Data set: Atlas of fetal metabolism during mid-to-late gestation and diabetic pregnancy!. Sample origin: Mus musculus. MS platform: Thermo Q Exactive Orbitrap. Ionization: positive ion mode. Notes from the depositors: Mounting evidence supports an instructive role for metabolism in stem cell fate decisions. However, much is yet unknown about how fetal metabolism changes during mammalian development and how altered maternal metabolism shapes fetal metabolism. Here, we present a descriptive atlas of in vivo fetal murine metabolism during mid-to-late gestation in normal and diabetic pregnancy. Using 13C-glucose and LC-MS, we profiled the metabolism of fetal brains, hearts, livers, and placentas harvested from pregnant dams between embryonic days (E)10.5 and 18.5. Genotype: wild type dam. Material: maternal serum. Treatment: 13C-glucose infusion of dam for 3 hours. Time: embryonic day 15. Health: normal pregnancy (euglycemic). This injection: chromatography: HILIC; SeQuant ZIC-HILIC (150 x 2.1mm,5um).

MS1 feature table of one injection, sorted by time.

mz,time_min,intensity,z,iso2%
664.7928,16.62,1.9e5,-,-
224.9116,16.62,1.5e5,-,-
748.7742,16.62,1.4e5,-,-
726.7922,16.62,1.2e5,-,-
686.7745,16.62,1.0e5,-,-
478.7923,16.62,1.0e5,-,-
230.9071,16.62,9.4e4,-,-
810.7747,16.62,5.2e4,-,-
144.9366,16.62,4.8e4,-,-
376.8886,16.62,4.6e4,-,-
358.8523,16.62,4.2e4,-,-
474.8469,16.67,3.1e5,-,-
496.8287,16.67,2.7e5,-,-
580.8107,16.67,2.6e5,-,-
434.8286,16.67,2.3e5,-,-
642.8109,16.67,1.8e5,-,-
412.8210,16.67,1.6e5,-,-
680.7668,16.67,1.6e5,-,-
518.8108,16.67,1.5e5,-,-
308.8547,16.67,1.3e5,-,-
456.8105,16.67,1.1e5,-,-
602.7923,16.67,1.0e5,-,-
414.8445,16.67,9.6e4,-,-
742.7667,16.67,9.5e4,-,-
560.8273,16.67,9.1e4,-,-
702.7484,16.67,7.6e4,-,-
184.9481,16.67,6.5e4,-,-
618.7657,16.67,6.4e4,-,-
184.9858,16.67,5.7e4,-,-
374.8259,16.67,5.4e4,-,-
184.9280,16.67,4.5e4,-,-
556.7660,16.67,4.2e4,-,-
184.9127,16.67,4.1e4,-,-
78.9636,16.67,3.9e4,-,-
270.8992,16.67,3.6e4,-,-
640.7479,16.67,3.3e4,-,-
192.9642,16.67,1.6e4,-,-
490.8207,16.73,2.5e5,-,-
388.8021,16.73,2.3e5,-,-
144.9085,16.73,2.2e5,-,-
596.7846,16.73,2.2e5,-,-
284.8751,16.73,2.0e5,-,-
512.8027,16.73,1.9e5,-,-
144.9727,16.73,1.6e5,-,-
450.8024,16.73,1.4e5,-,-
658.7847,16.73,1.4e5,-,-
696.7402,16.73,1.3e5,-,-
144.9447,16.73,1.2e5,-,-
160.9544,16.73,1.1e5,-,-
534.7845,16.73,1.1e5,-,-
160.9070,16.73,9.3e4,-,-
428.7952,16.73,8.7e4,-,-
780.7221,16.73,8.6e4,-,-
124.9434,16.73,6.8e4,-,-
472.7845,16.73,6.8e4,-,-
494.7658,16.73,6.2e4,-,-
634.7400,16.73,6.2e4,-,-
392.8622,16.73,5.6e4,-,-
144.9512,16.73,5.2e4,-,-
598.7833,16.73,5.0e4,-,-
510.7405,16.73,4.8e4,-,-
200.8630,16.73,4.7e4,-,-
514.8011,16.73,4.6e4,-,-
864.7049,16.73,4.6e4,-,-
78.9483,16.73,4.3e4,-,-
698.7391,16.73,4.0e4,-,-
200.9684,16.73,3.9e4,-,-
200.9021,16.73,3.7e4,-,-
78.9745,16.73,3.5e4,-,-
476.8452,16.73,3.2e4,-,-
160.9148,16.73,3.1e4,-,-
160.8872,16.73,3.0e4,-,-
286.8729,16.73,2.9e4,-,-
78.9379,16.73,2.6e4,-,-
662.7329,16.73,2.5e4,-,-
572.7396,16.73,2.4e4,-,-
656.7212,16.73,2.1e4,-,-
964.6598,16.73,2.0e4,-,-
756.6766,16.73,1.7e4,-,-
594.7759,16.73,1.5e4,-,-
382.7942,16.78,3.0e5,-,-
80.9541,16.78,2.4e5,-,-
422.8125,16.78,2.0e5,-,-
506.7947,16.78,1.9e5,-,-
612.7584,16.78,1.9e5,-,-
528.7765,16.78,1.7e5,-,-
79.9901,16.78,1.7e5,-,-
628.7322,16.78,1.5e5,-,-
362.8102,16.78,1.4e5,-,-
246.8809,16.78,1.3e5,-,-
324.8287,16.78,1.2e5,-,-
430.8183,16.78,1.2e5,-,-
674.7585,16.78,1.1e5,-,-
164.8971,16.78,1.1e5,-,-
222.9009,16.78,1.1e5,-,-
404.7762,16.78,1.0e5,-,-
466.7764,16.78,9.9e4,-,-
446.7923,16.78,9.7e4,-,-
690.7315,16.78,7.8e4,-,-
408.8364,16.78,7.5e4,-,-
550.7582,16.78,7.2e4,-,-
758.7403,16.78,6.5e4,-,-
340.8028,16.78,6.5e4,-,-
614.7570,16.78,6.1e4,-,-
796.6959,16.78,6.0e4,-,-
492.8188,16.78,5.3e4,-,-
300.8490,16.78,5.2e4,-,-
508.7928,16.78,5.2e4,-,-
488.7585,16.78,5.1e4,-,-
774.7139,16.78,5.1e4,-,-
650.7142,16.78,4.9e4,-,-
734.6959,16.78,4.7e4,-,-
714.7129,16.78,4.5e4,-,-
390.8001,16.78,4.3e4,-,-
243.9796,16.78,4.2e4,-,-
880.6782,16.78,4.2e4,-,-
444.7693,16.78,4.2e4,-,-
482.7505,16.78,4.0e4,-,-
692.7297,16.78,3.5e4,-,-
676.7564,16.78,3.3e4,-,-
526.7137,16.78,3.3e4,-,-
94.9541,16.78,3.3e4,-,-
286.8344,16.78,3.0e4,-,-
272.0318,16.78,2.8e4,-,-
504.7317,16.78,2.8e4,-,-
912.6234,16.78,2.8e4,-,-
81.9882,16.78,2.5e4,-,-
834.6487,16.78,2.3e4,-,-
124.0868,16.78,2.3e4,-,-
776.7123,16.78,2.3e4,-,-
94.9326,16.78,2.1e4,-,-
552.7561,16.78,2.1e4,-,-
735.7259,16.78,1.8e4,-,-
980.6310,16.78,1.7e4,-,-
300.8103,16.84,2.2e5,-,-
338.8045,16.84,2.2e5,-,-
606.7504,16.84,2.1e5,-,-
232.8409,16.84,2.0e5,-,-
338.8305,16.84,1.9e5,-,-
160.9225,16.84,1.7e5,-,-
460.7683,16.84,1.5e5,-,-
160.8460,16.84,1.5e5,-,-
238.8747,16.84,1.4e5,-,-
140.9171,16.84,1.3e5,-,-
278.8286,16.84,1.2e5,-,-
376.7862,16.84,1.0e5,-,-
522.7687,16.84,9.3e4,-,-
160.9080,16.84,9.0e4,-,-
314.7861,16.84,8.9e4,-,-
180.8708,16.84,8.7e4,-,-
384.7921,16.84,8.7e4,-,-
712.7141,16.84,8.5e4,-,-
544.7503,16.84,8.4e4,-,-
608.7486,16.84,8.0e4,1,-
398.7682,16.84,7.6e4,-,-
354.7782,16.84,6.9e4,-,-
622.7239,16.84,6.9e4,-,-
644.7060,16.84,6.7e4,-,-
728.6880,16.84,6.5e4,-,-
438.7863,16.84,6.5e4,-,-
424.8103,16.84,5.8e4,-,-
340.8283,16.84,5.6e4,-,-
234.8389,16.84,5.5e4,-,-
530.7749,16.84,4.8e4,-,-
630.7310,16.84,4.7e4,-,-
420.7499,16.84,4.5e4,-,-
462.7662,16.84,4.4e4,-,-
277.0937,16.84,4.2e4,-,-
200.9249,16.84,3.9e4,-,-
78.9372,16.84,3.9e4,-,-
200.8167,16.84,3.9e4,-,-
566.7321,16.84,3.8e4,-,-
812.6700,16.84,3.7e4,-,-
546.7485,16.84,3.5e4,-,-
790.6875,16.84,3.5e4,-,-
240.8730,16.84,3.5e4,-,-
316.7841,16.84,3.4e4,-,-
706.7045,16.84,3.2e4,-,-
406.7742,16.84,3.1e4,-,-
220.8633,16.84,2.9e4,-,-
378.7839,16.84,2.9e4,-,-
730.6869,16.84,2.8e4,-,-
624.7228,16.84,2.8e4,-,-
646.7047,16.84,2.8e4,-,-
162.9217,16.84,2.6e4,-,-
238.8903,16.84,2.3e4,-,-
651.7443,16.84,1.9e4,-,-
288.0055,16.90,5.3e4,-,-
160.8729,16.90,4.0e4,-,-
144.9035,16.90,3.8e4,-,-
94.9195,16.90,3.7e4,-,-
240.8854,16.90,3.7e4,-,-
198.9222,16.90,3.0e4,-,-
143.9263,16.90,1.7e4,-,-
351.0977,16.90,1.4e4,-,-
160.8764,16.95,7.9e4,-,-
152.9717,16.95,5.1e4,-,-
89.0688,16.95,3.8e4,-,-
176.9366,16.95,3.5e4,-,-
130.9514,16.95,1.6e4,-,-
112.9797,17.01,1.3e5,-,-
144.9064,17.17,4.2e4,-,-
160.8770,17.17,2.4e4,-,-
802.7045,17.17,1.3e4,-,-
772.7343,17.17,1.2e4,-,-
627.7838,17.17,9.6e3,-,-
146.9799,17.17,8.4e3,-,-
932.7130,17.23,1.1e4,-,-
733.7474,17.23,8.0e3,-,-
588.7967,17.23,7.8e3,-,-
212.0835,17.28,1.2e4,-,-
730.7416,17.28,1.1e4,-,-
710.8181,17.28,1.0e4,-,-
128.9493,17.28,9.6e3,-,-
464.8809,17.28,7.7e3,-,-
711.7652,17.28,7.4e3,-,-
832.7564,17.34,1.1e4,-,-
630.7871,17.34,1.1e4,-,-
786.7311,17.34,1.0e4,-,-
732.8002,17.34,9.9e3,-,-
681.7673,17.34,8.5e3,-,-
703.7789,17.34,8.0e3,-,-
143.9845,17.34,7.2e3,-,-
870.7133,17.34,5.8e3,-,-
748.7742,17.39,1.9e4,-,-
626.8367,17.39,1.4e4,-,-
646.7603,17.39,1.2e4,-,-
638.7749,17.39,9.8e3,-,-
669.7747,17.39,9.1e3,-,-
661.7878,17.39,7.8e3,-,-
708.7563,17.39,7.8e3,-,-
670.7999,17.39,7.8e3,-,-
672.7785,17.39,7.5e3,-,-
691.7565,17.39,7.4e3,-,-
619.7970,17.39,7.4e3,-,-
524.8183,17.39,7.1e3,-,-
548.8631,17.39,6.7e3,-,-
424.8627,17.39,6.2e3,-,-
582.8091,17.39,5.0e3,-,-
848.7303,17.45,1.5e4,-,-
686.7740,17.45,1.4e4,-,-
540.7922,17.45,1.1e4,-,-
722.7569,17.45,8.6e3,-,-
624.7737,17.45,8.2e3,-,-
486.8626,17.45,7.9e3,-,-
683.7697,17.45,7.2e3,-,-
622.8012,17.45,7.1e3,-,-
380.8730,17.45,7.1e3,-,-
814.7261,17.51,9.1e3,-,-
682.7650,17.51,6.2e3,-,-
816.7820,17.51,5.4e3,-,-
714.7695,17.57,9.5e3,-,-
118.1003,17.57,5.5e3,-,-
584.7564,17.57,5.4e3,-,-
212.1284,17.74,2.3e4,-,-
628.7843,17.74,4.9e3,-,-
902.6594,17.74,4.7e3,-,-
141.1131,17.80,1.3e4,-,-
604.7701,17.80,9.3e3,-,-
719.7525,17.80,7.5e3,-,-
654.7493,17.80,6.2e3,-,-
422.8126,17.80,6.1e3,-,-
446.7922,17.80,5.7e3,-,-
657.7529,17.80,5.3e3,-,-
585.7938,17.80,5.1e3,-,-
643.7581,17.86,7.1e3,-,-
212.0526,17.92,6.2e3,-,-
300.8104,17.92,6.1e3,-,-
593.7805,17.92,5.1e3,-,-
172.9189,17.97,6.0e3,-,-
360.8275,17.97,4.9e3,-,-
235.1167,18.04,5.1e3,-,-
597.7860,18.04,4.2e3,-,-
212.0615,18.10,2.6e4,-,-
118.0723,18.10,5.8e3,-,-
426.7990,18.10,5.5e3,-,-
144.8809,18.16,1.0e4,-,-
476.7972,18.16,6.8e3,-,-
421.3202,18.16,5.3e3,-,-
220.1768,18.16,5.3e3,-,-
172.1690,18.16,4.7e3,-,-
148.0963,18.22,5.6e3,-,-
111.0805,18.22,4.1e3,-,-
410.8255,18.27,7.9e3,-,-
238.1791,18.27,5.5e3,-,-
251.8940,18.27,5.2e3,-,-
344.8538,18.34,1.0e4,-,-
516.8422,18.34,6.8e3,-,-
212.0105,18.40,1.8e4,-,-
304.8616,18.40,6.6e3,-,-
708.7566,18.46,5.8e3,-,-
150.0263,18.46,4.1e3,-,-
185.9229,18.52,5.0e3,-,-
284.2936,18.52,5.0e3,-,-
258.8514,18.57,4.7e3,-,-
432.2362,18.57,4.6e3,-,-
212.1777,18.64,2.5e4,-,-
188.0913,18.64,4.2e3,-,-
151.0862,18.64,4.0e3,-,-
175.1184,18.70,1.2e4,-,-
118.0504,18.82,6.3e3,-,-
118.0725,18.82,5.7e3,-,-
147.0759,18.82,5.1e3,-,-
186.1233,18.82,4.3e3,-,-
212.0859,18.87,2.3e4,-,-
242.8773,18.87,8.1e3,-,-
278.9112,18.87,5.7e3,-,-
117.1387,18.87,4.8e3,-,-
212.1754,18.94,3.7e4,-,-
118.1202,18.94,7.0e3,-,-
242.1570,18.94,4.5e3,-,-
282.8697,19.00,5.5e3,-,-
212.1027,19.05,1.4e4,-,-
322.8755,19.05,8.2e3,-,-
302.9008,19.05,6.0e3,-,-
212.0837,19.12,2.4e4,-,-
172.1690,19.12,4.7e3,-,-
322.9011,19.12,4.5e3,-,-
365.2053,19.17,4.7e3,-,-
89.0712,19.17,4.6e3,-,-
134.0807,19.17,4.5e3,-,-
212.0601,19.23,3.0e4,-,-
312.0243,19.23,5.1e3,-,-
185.9229,19.23,4.4e3,-,-
187.1323,19.23,4.3e3,-,-
378.8692,19.29,1.0e4,-,-
528.8261,19.29,7.4e3,-,-
250.9933,19.29,6.5e3,-,-
356.0137,19.29,6.3e3,-,-
544.8010,19.29,6.1e3,-,-
224.1275,19.29,5.1e3,-,-
229.1535,19.29,5.0e3,-,-
404.8217,19.29,4.8e3,-,-
356.8876,19.29,4.1e3,-,-
212.0509,19.35,7.5e3,-,-
118.1000,19.35,5.8e3,-,-
262.1427,19.35,5.0e3,-,-
344.8824,19.41,6.5e3,-,-
377.9955,19.41,5.7e3,-,-
189.1225,19.41,4.0e3,-,-
202.8854,19.47,5.7e3,-,-
382.8406,19.47,5.1e3,-,-
168.0684,19.47,4.6e3,-,-
212.1152,19.53,8.6e3,-,-
212.0707,19.53,7.9e3,-,-
418.8912,19.53,6.8e3,-,-
374.9019,19.53,5.5e3,-,-
524.8547,19.53,5.5e3,-,-
384.9033,19.53,5.2e3,-,-
216.0473,19.53,5.2e3,-,-
159.9953,19.59,6.7e3,-,-
300.9085,19.59,6.0e3,-,-
274.9430,19.59,5.9e3,-,-
300.9218,19.59,4.8e3,-,-
275.9427,19.59,4.7e3,-,-
406.8857,19.65,1.4e4,-,-
212.0804,19.65,9.5e3,-,-
117.1386,19.65,4.3e3,-,-
186.1231,19.65,4.0e3,-,-
490.8678,19.71,5.9e3,-,-
462.8545,19.77,5.1e3,-,-
211.9564,19.77,4.8e3,-,-
362.8961,19.83,1.5e4,-,-
384.8784,19.83,6.6e3,-,-
212.0760,19.83,6.4e3,-,-
171.1721,19.83,5.2e3,-,-
188.0912,19.83,4.7e3,-,-
212.1272,19.89,3.3e4,-,-
212.1049,19.89,1.9e4,-,-
612.8081,19.89,5.8e3,-,-
212.1109,19.89,5.3e3,-,-
101.0711,19.89,4.8e3,-,-
164.9296,19.95,2.5e4,-,-
328.9087,19.95,1.3e4,-,-
226.9036,19.95,1.2e4,-,-
212.1362,19.95,1.0e4,-,-
388.8466,19.95,5.2e3,-,-
198.1484,19.95,4.3e3,-,-
152.0700,19.95,3.9e3,-,-
218.9480,20.01,3.0e4,-,-
212.0594,20.01,3.0e4,-,-
340.0399,20.01,1.0e4,-,-
306.9270,20.01,8.9e3,-,-
176.1275,20.01,4.4e3,-,-
264.1581,20.07,4.7e3,-,-
200.9500,20.07,4.6e3,-,-
225.9663,20.07,4.5e3,-,-
212.1771,20.13,3.0e4,-,-
128.9920,20.13,7.4e3,-,-
129.9566,20.13,7.1e3,-,-
512.8502,20.13,5.8e3,-,-
169.0032,20.13,5.6e3,-,-
262.9374,20.19,1.2e4,-,-
424.0216,20.19,6.3e3,-,-
284.2934,20.19,5.0e3,-,-
394.8524,20.25,9.1e3,-,-
460.8215,20.25,7.6e3,-,-
440.8769,20.25,6.7e3,-,-
778.8275,20.25,5.1e3,-,-
412.8908,20.25,4.9e3,-,-
